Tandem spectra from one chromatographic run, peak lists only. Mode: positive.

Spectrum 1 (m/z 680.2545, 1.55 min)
337.1036 [57] / 338.1069 [9] / 365.1345 [100] / 366.1356 [28] / 367.1409 [5]

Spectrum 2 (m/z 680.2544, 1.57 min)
337.1018 [45] / 338.1063 [13] / 365.1364 [100] / 366.1369 [26] / 367.1347 [5]

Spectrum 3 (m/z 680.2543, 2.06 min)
337.1029 [50] / 338.1071 [11] / 365.1339 [100] / 366.1356 [26]

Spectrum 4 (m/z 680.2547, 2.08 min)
337.1041 [44] / 338.1063 [9] / 365.1350 [100] / 366.1355 [25] / 367.1392 [4]

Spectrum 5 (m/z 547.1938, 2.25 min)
233.0780 [19] / 337.1046 [100] / 338.1061 [15] / 480.4831 [4]

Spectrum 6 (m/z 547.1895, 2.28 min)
233.0778 [13] / 337.1034 [100] / 338.1077 [19]

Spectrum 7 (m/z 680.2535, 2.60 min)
337.1027 [43] / 338.1082 [9] / 365.1343 [100] / 366.1368 [25] / 367.1394 [5]

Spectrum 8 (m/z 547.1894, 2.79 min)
233.0778 [19] / 337.1035 [100] / 338.1082 [23] / 339.1073 [6]

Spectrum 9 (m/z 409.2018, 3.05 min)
98.9754 [6] / 101.0574 [6] / 135.0452 [6] / 145.0524 [6] / 151.0442 [5] / 153.0545 [4] /
163.0810 [7] / 181.0464 [11] / 205.0874 [4] / 209.0092 [5] / 231.0279 [6] / 233.0676 [5] /
249.1143 [7] / 249.9979 [4] / 253.0611 [5] / 257.0421 [6] / 298.9713 [4] / 301.0511 [4] /
304.9582 [5] / 315.1296 [4] / 329.0525 [5] / 333.0033 [5] / 349.1711 [5] / 372.1461 [4] /
391.1920 [100] / 392.1969 [26] / 407.2057 [5] / 409.1992 [71]

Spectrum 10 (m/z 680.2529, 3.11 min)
337.1041 [40] / 338.1064 [9] / 365.1342 [100] / 366.1399 [21]

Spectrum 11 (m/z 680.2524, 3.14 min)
337.1030 [51] / 338.1072 [11] / 365.1344 [100] / 366.1372 [21] / 367.1411 [6]

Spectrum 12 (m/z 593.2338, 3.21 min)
279.1194 [32] / 280.1244 [4] / 281.1371 [4] / 283.1475 [5] / 337.1035 [100] / 338.1081 [19] /
365.1326 [11]

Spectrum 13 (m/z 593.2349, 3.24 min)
99.0928 [6] / 163.0841 [6] / 177.0542 [6] / 279.1187 [45] / 280.1204 [7] / 280.1593 [6] /
281.0675 [6] / 281.1378 [11] / 283.1513 [8] / 287.0580 [4] / 299.0750 [5] / 312.0623 [5] /
331.1019 [4] / 331.1886 [6] / 336.1224 [5] / 337.1041 [100] / 338.1048 [16] / 365.0265 [6] /
365.1355 [20] / 366.1365 [10] / 383.0447 [6] / 395.1079 [5] / 404.8914 [5] / 412.1515 [5] /
434.9113 [4] / 462.4968 [5] / 493.3318 [5] / 549.2054 [5]

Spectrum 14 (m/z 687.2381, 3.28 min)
165.0554 [9] / 197.0774 [8] / 212.9489 [9] / 218.0641 [10] / 281.1436 [8] / 337.1012 [86] /
338.1056 [28] / 341.0773 [7] / 344.1239 [9] / 359.1098 [8] / 373.1204 [100] / 374.1296 [20] /
395.0233 [12] / 403.0008 [12] / 430.0483 [7] / 439.1714 [8] / 451.2615 [9] / 494.5448 [10] /
501.1369 [7] / 506.0847 [8] / 574.5466 [8] / 579.0587 [8] / 583.1469 [9] / 584.8799 [7] /
633.1752 [10] / 644.3077 [12] / 646.8439 [10] / 684.1928 [10]

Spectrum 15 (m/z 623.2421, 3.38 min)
234.0810 [7] / 251.0542 [4] / 281.0970 [5] / 307.1132 [4] / 309.1297 [100] / 310.1316 [14] /
311.1373 [6] / 337.1039 [37] / 338.1077 [14] / 349.9703 [4] / 365.1351 [13] / 366.1182 [5] /
615.9525 [6]

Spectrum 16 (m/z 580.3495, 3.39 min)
87.0440 [4] / 133.0836 [12] / 157.0864 [4] / 167.0707 [5] / 179.0680 [4] / 183.1017 [5] /
183.1351 [5] / 207.0971 [28] / 208.1001 [7] / 219.1035 [4] / 245.0669 [4] / 249.1203 [4] /
265.1387 [21] / 266.1432 [15] / 266.2222 [4] / 267.0487 [5] / 267.1233 [5] / 267.1609 [11] /
273.0319 [4] / 283.1109 [4] / 291.0756 [5] / 293.1395 [6] / 337.1033 [100] / 338.1069 [27] /
365.1316 [5] / 367.1335 [5] / 410.1151 [5] / 494.9007 [4]

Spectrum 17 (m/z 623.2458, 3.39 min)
169.0444 [5] / 234.0907 [13] / 309.1294 [100] / 310.1307 [16] / 337.1030 [39] / 338.1079 [9] /
365.1364 [10]

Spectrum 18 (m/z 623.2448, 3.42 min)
234.0866 [14] / 309.1304 [100] / 310.1309 [13] / 337.1046 [41] / 338.1053 [5] / 365.1341 [6]

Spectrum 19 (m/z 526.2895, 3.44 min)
115.0075 [19] / 139.0027 [19] / 151.0410 [18] / 153.0545 [17] / 169.0491 [22] / 181.0498 [38] /
183.0571 [18] / 187.0736 [32] / 189.0553 [17] / 198.0214 [19] / 213.0426 [41] / 231.0480 [33] /
249.0579 [25] / 249.1057 [29] / 257.0677 [19] / 267.1508 [17] / 269.0477 [20] / 282.0706 [22] /
315.0797 [19] / 326.1005 [22] / 327.1277 [17] / 337.1058 [63] / 371.1501 [17] / 388.0678 [27] /
417.1405 [17] / 464.4683 [22] / 483.1999 [22] / 526.2891 [100]

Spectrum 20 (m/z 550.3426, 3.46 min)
89.0615 [4] / 126.0338 [5] / 133.1009 [5] / 199.0561 [4] / 217.0403 [4] / 233.0750 [10] /
234.0714 [6] / 235.0862 [4] / 252.0186 [5] / 311.0763 [6] / 337.1031 [100] / 338.1049 [48] /
339.1136 [6] / 365.1340 [9] / 371.0821 [5] / 387.1389 [5] / 402.9883 [4] / 405.1337 [4] /
458.5470 [4]

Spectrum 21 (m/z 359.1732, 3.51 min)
95.0513 [5] / 105.0135 [5] / 105.0347 [100] / 106.0368 [10] / 137.0222 [6] / 137.0594 [6] /
163.0764 [60] / 168.9484 [7] / 179.0844 [5] / 181.0613 [10] / 197.0445 [7] / 198.0550 [5] /
199.0583 [8] / 199.0830 [8] / 205.0383 [5] / 211.0762 [12] / 215.0680 [5] / 216.0699 [6] /
217.0714 [34] / 225.0956 [7] / 233.0703 [12] / 234.0876 [8] / 235.0825 [24] / 236.0841 [7] /
245.0913 [6] / 295.1929 [5] / 334.2608 [5] / 339.2140 [5]

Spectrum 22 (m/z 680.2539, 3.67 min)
337.1033 [47] / 338.1057 [8] / 365.1339 [100] / 366.1375 [26]

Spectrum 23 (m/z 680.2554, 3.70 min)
337.1028 [48] / 338.1095 [8] / 365.1347 [100] / 366.1389 [18]

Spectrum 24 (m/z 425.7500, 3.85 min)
106.0746 [9] / 120.0824 [8] / 133.0845 [32] / 135.0808 [9] / 150.0632 [11] / 151.0711 [18] /
161.0559 [13] / 163.0731 [22] / 167.0699 [100] / 167.1052 [9] / 168.0731 [18] / 172.0526 [7] /
177.1113 [38] / 182.0450 [8] / 187.0761 [9] / 193.0888 [20] / 207.1024 [9] / 219.1011 [10] /
221.1324 [8] / 233.0769 [11] / 239.0505 [9] / 245.1544 [7] / 278.0815 [10] / 283.1801 [8] /
295.1213 [8] / 323.1331 [8] / 339.1367 [8] / 341.0967 [11]

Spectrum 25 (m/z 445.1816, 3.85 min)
107.0436 [14] / 138.0876 [8] / 147.0424 [10] / 156.1373 [10] / 168.0818 [13] / 171.0664 [8] /
176.0152 [9] / 180.0558 [7] / 181.0384 [9] / 182.0549 [12] / 189.0475 [7] / 194.0895 [10] /
218.0784 [9] / 229.0747 [9] / 233.0750 [10] / 237.1033 [9] / 239.0395 [8] / 247.0758 [10] /
247.0976 [10] / 251.0466 [8] / 279.1109 [9] / 287.1168 [8] / 289.1388 [10] / 297.1068 [8] /
307.0443 [10] / 316.1164 [9] / 319.9984 [7] / 445.1793 [100]

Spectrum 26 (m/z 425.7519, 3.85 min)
89.0585 [21] / 131.0496 [13] / 133.0632 [5] / 133.0859 [27] / 151.0778 [8] / 161.0590 [11] /
163.0733 [11] / 167.0686 [100] / 168.0744 [13] / 177.0543 [6] / 177.1155 [22] / 180.9926 [6] /
181.0869 [16] / 193.0844 [40] / 194.0859 [9] / 195.0616 [6] / 201.0921 [15] / 204.0773 [8] /
205.0921 [7] / 215.0204 [6] / 217.1104 [7] / 219.1028 [5] / 233.1120 [8] / 265.1566 [6] /
283.1729 [7] / 289.0982 [9] / 293.1438 [7] / 298.1141 [6]

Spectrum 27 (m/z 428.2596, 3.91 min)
89.0586 [10] / 133.0893 [23] / 149.0592 [13] / 177.1136 [9] / 178.9771 [10] / 193.0825 [17] /
195.0951 [9] / 211.0962 [29] / 212.1053 [9] / 225.0217 [15] / 229.0938 [12] / 232.0704 [100] /
233.0750 [28] / 234.0843 [38] / 239.1270 [24] / 241.1544 [9] / 245.0660 [19] / 261.0395 [42] /
263.0796 [43] / 277.1175 [9] / 279.0501 [29] / 281.0755 [9] / 309.1139 [12] / 334.0935 [30] /
347.0548 [12] / 403.1197 [9] / 412.1310 [14] / 413.1270 [15]

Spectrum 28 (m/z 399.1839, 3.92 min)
155.0566 [4] / 191.0752 [7] / 193.0690 [15] / 203.1111 [5] / 211.0910 [100] / 212.0854 [8] /
229.0919 [91] / 230.0927 [26] / 231.0912 [14] / 245.0667 [6] / 247.1025 [73] / 248.1044 [11] /
249.1004 [11] / 381.1764 [13] / 399.1845 [14]

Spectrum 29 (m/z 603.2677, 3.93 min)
227.0588 [11] / 245.0684 [28] / 263.0789 [63] / 264.0822 [6] / 281.0906 [8] / 415.1625 [100] /
416.1657 [20] / 417.1684 [4] / 433.1740 [8]

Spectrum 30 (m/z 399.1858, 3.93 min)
173.0651 [5] / 191.0765 [9] / 193.0705 [21] / 209.0471 [4] / 211.0905 [78] / 212.0838 [6] /
229.0914 [100] / 230.0921 [16] / 231.0919 [16] / 245.0701 [5] / 247.1028 [81] / 248.1043 [11] /
249.0984 [11] / 381.1747 [12] / 399.1873 [11]

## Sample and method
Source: Homo sapiens
Instrument: maXis
Study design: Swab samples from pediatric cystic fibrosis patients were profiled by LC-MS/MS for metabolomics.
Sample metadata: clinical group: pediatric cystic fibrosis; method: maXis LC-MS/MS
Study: Pediatric CF samples
Keywords: Cystic fibrosis, pediatric
Repository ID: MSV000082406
